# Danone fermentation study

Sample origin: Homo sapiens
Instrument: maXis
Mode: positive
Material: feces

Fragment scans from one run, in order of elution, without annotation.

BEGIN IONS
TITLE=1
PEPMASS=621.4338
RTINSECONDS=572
81.0308 42
99.0808 48
117.0906 100
157.1034 38
175.1328 65
186.1229 62
215.1471 24
228.8190 32
233.1730 30
244.1621 37
247.8319 48
267.1768 71
273.1887 25
302.2068 34
313.1990 29
331.2233 32
351.2271 26
351.7299 24
371.2417 23
380.2465 35
389.2497 47
409.2654 49
438.2874 39
438.7890 24
447.2928 86
448.3033 27
467.3123 39
496.3297 21
505.3348 42
525.3552 41
545.3684 25
563.3737 28
618.7479 64
619.0806 39
619.3725 52
619.5192 23
END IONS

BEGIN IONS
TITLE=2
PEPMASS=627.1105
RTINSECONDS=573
81.0311 45
87.0462 33
99.0792 32
117.0911 61
157.1240 32
175.1315 34
186.1250 100
215.1420 26
244.1720 40
247.8307 84
267.1778 83
273.1887 41
286.8596 26
302.2089 32
305.8745 33
306.2042 27
331.2169 27
351.2282 34
380.2490 53
389.2506 75
409.2668 56
438.2860 66
447.2951 76
467.3095 43
496.3277 31
505.3340 54
525.3545 25
563.3804 51
621.4213 74
622.4226 30
627.1021 35
END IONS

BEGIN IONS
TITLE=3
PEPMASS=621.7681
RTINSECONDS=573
101.0961 46
115.0754 46
117.0910 69
157.1224 45
175.1330 87
186.1226 36
215.1474 31
233.1743 63
244.1648 62
247.8295 100
248.1637 42
267.1781 62
273.1883 72
286.8625 33
306.2051 29
313.2039 45
331.2090 46
380.2445 81
389.2493 59
409.2646 62
409.7700 35
438.2922 62
447.2882 79
448.3005 44
467.3091 72
467.8113 82
487.3323 39
496.8326 32
505.3364 70
506.3434 33
563.3720 57
618.7386 31
619.0814 51
619.3641 77
619.4282 49
619.5296 31
END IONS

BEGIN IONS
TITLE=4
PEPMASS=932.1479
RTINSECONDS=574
87.0447 1
99.0805 1
115.0770 1
117.0910 1
157.1231 1
175.1313 1
233.1763 1
273.1919 1
389.2562 1
447.2912 1
505.3349 2
563.3738 1
564.3787 1
621.4173 2
622.4238 1
679.4616 2
680.4677 1
737.5006 2
738.5103 1
795.5432 2
796.5509 1
853.5839 1
854.5894 1
911.6321 1
921.1589 1
928.6703 1
929.1709 16
929.6714 15
930.1704 10
932.1481 100
END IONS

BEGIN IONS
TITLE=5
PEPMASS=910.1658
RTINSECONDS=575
87.0426 62
99.0801 18
101.0960 22
108.0866 60
115.0752 40
117.0921 73
137.1071 15
157.1208 34
159.1352 24
166.1277 19
175.1324 80
177.1386 10
204.1529 34
231.1589 11
233.1742 100
235.1927 13
262.1925 30
291.2179 56
317.2182 9
320.2416 24
329.2357 13
349.2579 20
358.7562 9
367.2648 9
401.2643 9
407.3002 11
445.3314 11
465.3412 9
483.3543 10
603.4178 9
657.4760 16
715.5082 14
907.6080 10
907.6448 10
908.5998 10
910.1772 9
END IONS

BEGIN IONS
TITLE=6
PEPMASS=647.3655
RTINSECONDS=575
81.0297 3
87.0435 5
113.1336 3
135.1179 4
151.1087 3
165.1330 3
225.0050 4
231.9387 3
236.9444 2
283.2708 4
285.1680 4
289.2536 3
308.1309 3
336.8148 2
336.9968 2
337.1044 100
338.1173 4
391.2729 3
395.9109 3
397.3929 3
477.4154 3
505.3158 3
506.3333 3
509.3975 3
512.3030 3
601.0509 3
628.7650 7
629.0985 3
638.8765 3
644.3787 3
644.4706 2
644.5314 3
644.5953 3
645.4285 3
645.5090 5
647.3629 40
END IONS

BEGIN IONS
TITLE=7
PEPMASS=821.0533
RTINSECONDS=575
81.0303 7
87.0460 12
99.0770 7
123.0991 5
157.1234 8
159.1208 5
172.0722 5
175.1340 12
176.1393 5
177.1260 10
206.1399 5
233.1763 5
313.1970 6
325.2195 5
337.1080 7
371.2576 4
429.2848 7
469.3044 6
486.3020 4
561.7046 5
563.3959 6
620.4038 5
737.5770 5
763.8466 10
764.5182 5
772.2985 6
797.5468 18
798.0468 8
816.5760 5
817.6053 5
817.9772 5
818.0781 16
818.2310 5
818.5746 28
819.0596 6
821.0585 100
END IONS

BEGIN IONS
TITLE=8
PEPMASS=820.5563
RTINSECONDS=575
99.0802 4
101.0977 4
117.0902 5
133.0820 4
137.1078 3
157.1205 7
175.1370 4
204.1604 4
208.9092 3
233.1647 4
234.1759 3
235.1621 4
244.1661 4
264.1789 3
272.2079 3
275.8429 3
337.1097 4
411.2707 3
585.4053 3
590.7296 3
649.5174 3
654.5165 3
765.2118 4
775.4065 3
797.5474 4
798.0629 5
798.5636 5
816.5538 7
817.0582 4
817.5819 5
817.6517 6
818.0819 45
818.5787 32
818.6406 4
818.9625 3
820.5538 100
END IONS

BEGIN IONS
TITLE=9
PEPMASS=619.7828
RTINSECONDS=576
81.0306 76
99.0796 50
101.0939 25
115.0748 33
117.0905 100
157.1054 28
157.1222 29
175.1300 32
186.1253 61
215.1456 43
228.8200 27
233.1763 33
244.1680 49
247.8329 73
248.1646 38
267.1790 47
273.1884 52
302.2080 56
313.1968 27
331.2125 29
351.2281 32
380.2494 54
389.2510 69
409.2668 44
429.2851 42
438.2882 41
438.7938 29
447.2907 89
448.2946 29
467.3040 52
487.3310 27
505.3335 34
525.3498 25
563.3754 51
617.4015 35
617.4651 28
END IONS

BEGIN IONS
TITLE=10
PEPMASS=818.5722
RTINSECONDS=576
81.0731 11
87.0445 23
101.0732 12
101.0972 16
117.0908 50
157.1235 30
233.1774 26
337.1047 15
361.2012 15
391.7403 13
409.9923 12
583.3997 11
587.5462 13
720.0627 15
739.5082 15
763.3994 17
769.0413 12
797.5627 33
798.0628 53
798.5543 22
814.5328 33
814.5730 26
814.8124 17
814.9595 11
815.0385 72
815.3166 13
815.5593 100
815.6610 23
816.0559 46
816.5715 38
816.8495 12
818.5804 77
END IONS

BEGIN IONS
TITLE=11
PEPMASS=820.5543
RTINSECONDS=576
91.0014 3
99.0802 10
101.0968 3
115.0739 3
117.0879 8
157.1201 11
175.1325 3
215.1484 3
233.1742 6
235.1635 6
255.1995 4
264.1787 3
267.1798 3
273.2061 3
483.3408 4
487.0056 3
651.4881 3
718.5023 3
748.5229 3
764.1508 3
769.0294 4
790.5939 3
797.5522 7
798.5443 3
799.5514 4
816.5718 8
816.6039 6
817.6664 4
818.0700 34
818.5778 26
818.7603 4
820.5554 100
END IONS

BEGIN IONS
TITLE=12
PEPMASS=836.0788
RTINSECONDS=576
81.0320 8
87.0434 10
99.0813 24
101.0674 9
115.0784 6
117.0900 14
175.1335 10
186.1237 6
233.1738 18
235.1574 10
247.8322 6
273.1865 13
312.2404 6
337.1047 12
364.2575 6
438.2870 7
447.2855 6
467.3093 7
496.3402 7
507.3599 6
525.3434 7
554.8815 6
612.9130 5
641.4268 9
679.4678 7
738.5065 7
782.8640 11
783.5416 7
796.5601 6
815.0604 7
831.8857 6
832.5937 6
832.8999 6
833.0895 11
833.6124 10
836.0757 100
END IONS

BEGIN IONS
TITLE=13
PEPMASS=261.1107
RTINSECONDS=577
90.9773 6
117.0928 6
133.9778 5
162.1303 6
185.8870 6
196.9775 4
213.8805 7
235.8918 5
238.8908 9
243.8933 6
261.1089 100
END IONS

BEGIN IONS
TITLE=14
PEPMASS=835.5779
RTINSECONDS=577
87.0433 12
157.1204 8
175.1306 6
186.1278 6
215.1600 6
244.1677 9
273.2072 5
325.2185 5
337.1040 9
363.9231 6
409.7672 6
411.2582 5
467.8097 7
488.3440 7
496.3260 10
505.3416 8
525.3539 9
525.8542 6
545.3648 7
612.4185 6
621.4240 6
737.4901 11
738.5114 5
777.1295 4
782.8702 5
783.1946 8
783.5238 10
783.8757 12
784.5475 5
831.5820 6
832.6599 5
833.1093 13
833.6074 16
835.5764 100
END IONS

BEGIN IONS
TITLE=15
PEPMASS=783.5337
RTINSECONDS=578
87.0435 26
99.0815 6
117.0905 9
145.0842 5
157.1252 11
176.1380 5
215.1445 7
273.1852 6
286.8569 8
291.2203 5
319.2046 5
337.1149 8
350.2195 5
365.1406 6
371.2364 5
374.2082 5
411.9601 6
459.2726 5
545.3535 7
624.4726 5
767.5135 6
780.2038 7
780.5165 6
780.5746 9
781.2102 21
781.5380 29
781.5969 14
781.8856 15
781.9738 6
783.5410 100
END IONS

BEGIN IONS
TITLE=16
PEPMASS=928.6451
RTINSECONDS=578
81.0303 11
87.0440 45
99.0827 18
117.0923 24
157.1248 16
175.1329 21
203.1275 19
213.1119 12
233.1745 16
273.1903 13
302.2110 17
313.1976 21
331.2165 13
389.2581 19
445.2797 12
447.2925 36
448.2995 15
505.3319 31
563.3764 26
564.3821 16
621.4118 35
622.4246 25
679.4617 29
680.4659 13
737.5047 39
738.5085 19
795.5481 30
796.5387 11
853.5915 22
854.5901 15
907.6113 32
908.1158 40
908.6010 20
911.6355 14
925.6702 29
928.6450 100
END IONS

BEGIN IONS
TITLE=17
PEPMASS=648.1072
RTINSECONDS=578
81.0314 6
99.0772 3
115.0732 3
117.0912 6
177.1199 2
214.1379 3
244.1747 4
267.1755 5
305.2254 2
316.7920 2
333.2103 3
337.0544 3
337.1054 100
338.1061 14
369.2372 2
467.3431 3
505.3353 3
545.3775 2
604.2992 3
605.2233 3
644.4274 3
645.4570 6
646.1216 3
646.4247 6
648.1102 54
END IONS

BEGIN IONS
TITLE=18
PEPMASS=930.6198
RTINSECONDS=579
81.0322 3
87.0439 8
101.0958 3
117.0921 1
157.1219 1
175.1357 2
203.1307 3
233.1750 1
389.2487 1
475.2914 2
505.3270 2
563.3793 3
621.4167 4
679.4702 3
737.4980 3
738.5097 2
795.5413 2
796.5418 2
844.5790 1
853.5784 3
854.5977 1
880.5992 2
907.6169 6
908.1216 5
908.6129 2
909.1274 1
911.6376 2
920.6462 2
921.1630 2
926.6881 3
927.1852 4
927.6274 2
928.1426 20
928.4617 1
928.6451 31
930.6215 100
END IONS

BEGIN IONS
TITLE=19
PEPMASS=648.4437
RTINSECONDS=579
101.0962 2
115.0780 3
157.1044 2
157.1245 2
175.1323 3
186.1259 6
197.1178 2
211.1003 3
215.1521 3
235.1694 2
247.8306 4
267.1770 3
273.1866 3
325.2219 3
331.2367 3
337.1044 100
338.1099 13
380.7451 3
428.2797 2
447.3119 3
481.2877 3
496.3231 2
563.3784 3
619.6219 3
621.4164 3
640.9310 2
645.4825 2
645.5554 3
646.0850 3
646.4379 4
646.4739 2
646.7679 5
648.4423 76
END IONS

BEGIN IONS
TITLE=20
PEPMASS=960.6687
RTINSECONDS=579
80.0232 2
115.0759 2
175.1351 2
261.1085 2
331.2232 2
337.1086 2
338.1034 2
354.2389 2
389.2502 4
447.3023 5
476.8507 1
523.3897 2
545.3710 1
563.3835 5
621.4116 2
679.4565 3
735.4857 2
737.5076 3
738.5246 2
792.5977 10
793.5972 5
795.5338 2
853.5829 2
874.5971 2
894.9745 2
911.6494 2
924.6313 2
957.1824 2
957.3422 2
957.6663 4
958.1273 4
958.1921 17
958.6891 16
958.9866 2
959.0536 2
960.6682 100
END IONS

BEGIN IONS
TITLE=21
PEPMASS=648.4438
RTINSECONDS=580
81.0327 3
99.0798 5
115.0746 3
117.0899 6
175.1335 6
186.1248 3
215.1440 4
233.1781 3
244.1699 3
247.8327 4
267.1776 3
273.1845 3
286.8577 3
325.2214 3
331.2232 4
337.1040 88
338.1081 10
344.9009 3
447.2908 3
466.8008 3
505.3353 2
545.3582 2
563.3790 4
564.3912 2
621.4050 2
646.1190 3
646.4223 4
646.4543 6
646.7984 4
646.9328 4
648.4413 100
END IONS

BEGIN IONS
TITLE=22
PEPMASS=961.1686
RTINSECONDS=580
81.0322 2
115.0725 2
117.0930 3
165.0992 1
175.1315 5
233.1749 2
447.2990 4
448.2978 2
505.3358 2
563.3711 3
619.4000 2
621.4193 3
679.4651 2
680.4554 1
737.4964 3
738.5074 1
792.6038 4
793.5842 3
795.5485 3
796.5479 2
853.5980 2
854.5750 2
911.6142 2
949.6776 2
957.0299 1
957.1955 3
957.6771 4
958.0020 2
958.1906 17
958.3271 2
958.5805 2
958.6927 13
958.9895 1
959.1791 6
959.6589 35
961.1680 100
END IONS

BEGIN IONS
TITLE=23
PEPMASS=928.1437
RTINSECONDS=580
87.0445 37
115.0746 7
117.0923 16
145.0852 7
203.1241 8
255.1569 8
302.2116 7
337.1079 7
399.2445 7
563.3832 8
573.3608 6
679.4587 6
737.4965 6
795.5607 11
849.5876 9
853.5847 9
854.5891 7
878.5944 7
907.6110 34
908.1118 25
908.6161 26
909.1379 7
911.6222 8
924.0151 7
924.6471 8
925.6184 9
925.6701 22
926.1652 7
928.1434 100
END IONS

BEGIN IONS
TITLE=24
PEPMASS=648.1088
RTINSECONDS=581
81.0309 3
99.0798 2
115.0760 3
117.0925 4
157.1057 2
175.1368 3
186.1232 3
215.1467 6
233.1710 2
244.1629 2
247.1642 2
267.1806 4
273.1889 4
305.8725 4
331.2123 2
337.1055 43
338.1076 6
438.2916 3
447.2908 4
503.3253 3
505.3375 4
563.3808 3
621.4171 2
640.4348 2
640.7794 2
645.4692 2
646.4351 6
648.1089 100
END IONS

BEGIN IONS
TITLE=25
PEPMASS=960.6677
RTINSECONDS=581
81.0329 2
87.0415 2
117.0947 4
157.1032 2
175.1281 2
203.1305 1
233.1729 1
293.2136 1
302.2179 1
371.2422 1
447.2942 2
503.3185 1
505.3421 2
563.3800 2
621.4142 3
677.4464 2
678.4595 1
679.4527 3
680.4608 2
737.4977 3
738.5192 1
791.4655 1
793.5318 1
795.5444 3
797.5455 1
853.5886 2
911.6080 1
957.1749 6
957.6092 1
957.6868 5
957.9921 1
958.1917 19
958.2813 1
958.6926 14
958.7776 2
960.6674 100
END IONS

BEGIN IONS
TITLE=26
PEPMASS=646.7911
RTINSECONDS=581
81.0298 29
99.0779 17
117.0910 28
175.1340 17
186.1186 17
244.1689 21
267.1768 36
273.1861 20
305.8705 15
337.1062 100
380.2519 13
380.7415 13
389.2524 18
409.2643 12
445.2778 15
447.2971 38
448.2958 14
505.3413 26
525.3539 17
621.4267 19
646.7949 14
END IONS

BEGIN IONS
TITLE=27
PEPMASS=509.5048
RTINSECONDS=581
87.0501 5
117.0903 5
137.0164 4
139.0755 3
142.9390 11
144.9393 4
147.1149 3
160.9487 4
225.2098 5
226.2121 16
243.2512 3
253.2618 12
254.2118 4
254.2487 38
255.2469 10
256.2592 6
271.2757 16
281.2963 9
282.2811 56
283.2859 16
299.3059 14
309.3254 5
310.3076 7
327.3343 9
337.1206 3
339.1161 6
340.1483 3
453.3290 3
487.3405 3
504.7755 5
506.2946 6
506.5458 4
507.2340 3
507.2905 6
507.3239 6
509.5088 100
END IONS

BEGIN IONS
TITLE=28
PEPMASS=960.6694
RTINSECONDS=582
117.0903 2
175.1330 2
186.1264 1
233.1746 1
273.1869 1
313.1966 1
387.2346 1
389.2536 1
445.2823 1
505.3376 1
506.3414 1
563.3807 2
621.4268 2
677.4512 1
679.4592 2
680.4564 1
737.5026 2
738.5140 1
795.5483 2
796.5379 1
854.5901 1
872.5947 1
911.6404 1
937.1385 1
950.1719 1
956.1695 1
956.2123 1
956.7219 1
957.1707 4
957.3359 1
957.6794 4
958.0214 1
958.1902 23
958.4661 1
958.6924 21
960.6674 100
END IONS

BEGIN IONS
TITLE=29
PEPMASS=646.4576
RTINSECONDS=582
81.0317 19
99.0809 29
117.0905 51
157.1208 18
175.1329 18
186.1239 18
215.1474 26
233.1737 29
244.1672 20
267.1800 26
302.2070 19
305.8677 19
306.2083 19
313.1971 18
331.2127 17
337.1062 100
344.8998 20
389.2498 36
447.2911 20
467.8076 19
496.8269 17
505.3399 25
563.3790 20
564.3874 16
608.4191 20
621.4152 22
END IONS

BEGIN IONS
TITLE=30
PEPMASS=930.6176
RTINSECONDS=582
81.0313 2
87.0434 11
99.0819 2
117.0948 2
159.1409 2
313.2010 2
316.2098 3
319.2133 3
371.2381 2
505.3405 2
704.6231 2
737.5030 2
738.5029 2
795.5522 2
823.5409 2
878.6124 3
879.1121 3
880.2866 2
880.9200 2
883.5601 2
907.5542 3
907.6223 11
908.0067 2
908.1161 7
908.6195 11
909.0850 3
923.2405 2
926.0858 2
926.6719 3
927.6365 3
927.6725 3
927.9204 2
928.1417 24
928.6429 26
928.7239 3
930.6223 100
END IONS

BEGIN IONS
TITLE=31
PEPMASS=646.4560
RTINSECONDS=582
81.0308 33
99.0800 28
101.0956 17
115.0772 16
117.0913 46
157.1217 17
175.1322 18
186.1245 29
233.1752 24
244.1682 15
247.8306 46
267.1768 43
273.1866 15
305.8745 16
313.1953 12
325.2184 30
337.1056 100
389.2484 23
409.2659 15
437.2840 15
438.2867 15
447.2975 17
467.3101 13
505.3331 23
525.3487 12
563.3738 20
621.4249 29
640.7746 13
641.1161 21
641.4452 13
646.4553 29
END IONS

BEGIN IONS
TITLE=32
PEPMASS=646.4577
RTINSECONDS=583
81.0309 20
117.0908 39
157.1236 30
175.1334 21
186.1254 28
215.1450 27
233.1765 28
244.1670 29
247.8299 46
267.1802 24
273.1954 28
291.2228 21
306.2069 20
313.2005 19
325.2208 51
337.1049 100
389.2514 39
438.2855 23
438.7929 28
447.2993 43
448.2962 28
467.3095 25
496.3325 24
505.3350 34
563.3754 39
621.4244 32
END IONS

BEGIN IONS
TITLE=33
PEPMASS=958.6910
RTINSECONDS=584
87.0431 4
99.0815 10
117.0908 12
157.1094 10
175.1321 8
233.1791 6
244.1643 6
302.2062 6
313.1991 5
331.2272 5
371.2343 5
389.2541 9
447.2921 12
505.3391 12
563.3765 15
619.3963 5
621.4211 15
622.4282 7
679.4584 25
680.4534 4
737.5054 18
738.4999 8
795.5496 13
796.5580 5
851.5757 4
853.5906 15
854.5969 7
911.6350 12
949.6785 5
950.1770 6
955.6025 6
955.6950 9
956.2076 8
956.7073 7
957.1782 9
958.6915 100
END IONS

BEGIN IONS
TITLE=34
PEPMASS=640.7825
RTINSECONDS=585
81.0313 88
99.0791 82
101.0941 28
115.0749 39
117.0917 100
157.1056 27
175.1331 51
186.1233 70
215.1474 52
233.1740 42
244.1703 27
247.8296 56
248.1657 28
267.1757 80
273.1871 57
302.2108 27
302.7080 27
325.2131 30
331.2151 28
337.1025 26
371.2375 40
380.2485 51
389.2504 86
409.2666 72
409.7741 35
429.2815 30
438.2867 71
447.2932 91
467.3106 51
496.3315 54
505.3313 66
621.4220 52
622.4276 26
638.0933 59
638.4279 98
638.7678 30
END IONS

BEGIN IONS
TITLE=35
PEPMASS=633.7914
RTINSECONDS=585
87.0451 16
99.0821 52
101.0972 20
108.0848 44
115.0768 30
117.0903 100
137.1062 41
157.1246 32
166.1296 36
175.1340 59
176.7890 17
186.1227 25
193.1448 13
195.8062 43
200.1200 13
215.1532 20
233.1777 44
255.1654 13
264.1854 14
273.1895 28
278.9433 13
291.2099 16
319.1878 28
337.1031 13
389.2563 31
390.2566 14
429.2807 18
447.2934 52
505.3303 25
563.3730 19
564.3830 19
621.4118 16
622.4222 17
630.4441 13
631.4026 36
631.4934 44
END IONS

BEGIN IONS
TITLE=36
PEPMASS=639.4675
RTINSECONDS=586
81.0313 54
99.0802 55
101.0962 30
117.0910 100
157.1214 45
175.1327 83
186.1266 65
215.1451 57
233.1769 37
244.1660 76
247.8293 62
248.1625 53
267.1785 95
273.1867 42
305.8687 36
306.2070 39
322.2001 30
325.2048 39
331.2108 50
337.1005 51
342.2209 31
380.2512 40
389.2483 42
409.2689 69
409.7681 46
437.2834 41
438.2859 75
447.2934 88
467.3038 71
468.3123 37
495.3231 45
496.3251 58
505.3344 47
525.3448 40
621.4269 46
637.1778 34
END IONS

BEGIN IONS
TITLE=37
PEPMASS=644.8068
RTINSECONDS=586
81.0322 36
99.0791 34
117.0914 77
175.1346 76
186.1227 79
215.1457 44
233.1734 34
244.1656 35
247.8304 49
248.1666 30
267.1754 59
273.1904 36
305.8748 63
306.2058 34
331.2194 30
371.2389 29
380.2478 58
389.2529 60
409.2653 35
429.2852 33
438.2882 49
438.7920 61
447.2927 100
448.2910 31
467.3095 36
496.3253 33
505.3354 69
525.3474 30
621.4177 52
640.7775 28
641.4398 29
END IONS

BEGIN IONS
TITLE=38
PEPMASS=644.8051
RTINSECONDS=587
81.0296 62
99.0801 54
117.0915 73
157.1042 38
157.1216 39
175.1333 64
186.1243 52
215.1496 52
233.1752 45
244.1675 34
247.8329 94
267.1777 59
273.1865 35
302.2105 44
305.8716 44
325.2198 36
331.2115 38
380.2476 38
380.7490 33
389.2513 95
409.2680 51
409.7630 32
438.2888 63
438.7917 34
447.2917 100
467.3122 37
496.3305 44
496.8383 34
505.3366 78
525.3513 33
563.3775 59
621.4205 74
END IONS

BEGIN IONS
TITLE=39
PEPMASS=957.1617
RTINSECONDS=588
87.0437 31
99.0788 19
117.0908 48
157.1237 15
175.1325 25
233.1796 30
244.1628 15
273.1819 20
313.1973 18
331.2143 28
387.2347 15
389.2520 37
447.2910 37
505.3394 63
563.3794 57
564.3846 21
621.4174 68
622.4169 31
679.4614 65
680.4645 21
737.5032 90
738.5051 40
795.5459 79
796.5499 29
853.5837 35
854.5878 24
911.6249 33
936.6396 17
937.1348 19
937.6376 18
950.6837 23
955.1813 23
957.1648 100
END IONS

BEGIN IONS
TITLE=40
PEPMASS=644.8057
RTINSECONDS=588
81.0302 62
99.0799 49
117.0920 73
175.1329 60
186.1249 79
215.1437 39
228.8193 34
233.1735 54
244.1693 46
247.8317 66
248.1640 36
267.1788 94
273.1876 37
286.8572 39
305.8739 53
325.2198 68
380.2464 52
389.2558 55
438.2885 42
438.7940 30
447.2932 100
448.2960 41
467.3083 40
496.3260 35
496.8284 31
505.3358 72
525.3539 36
563.3809 62
564.3852 32
621.4203 52
622.4188 41
641.1155 34
641.4391 31
END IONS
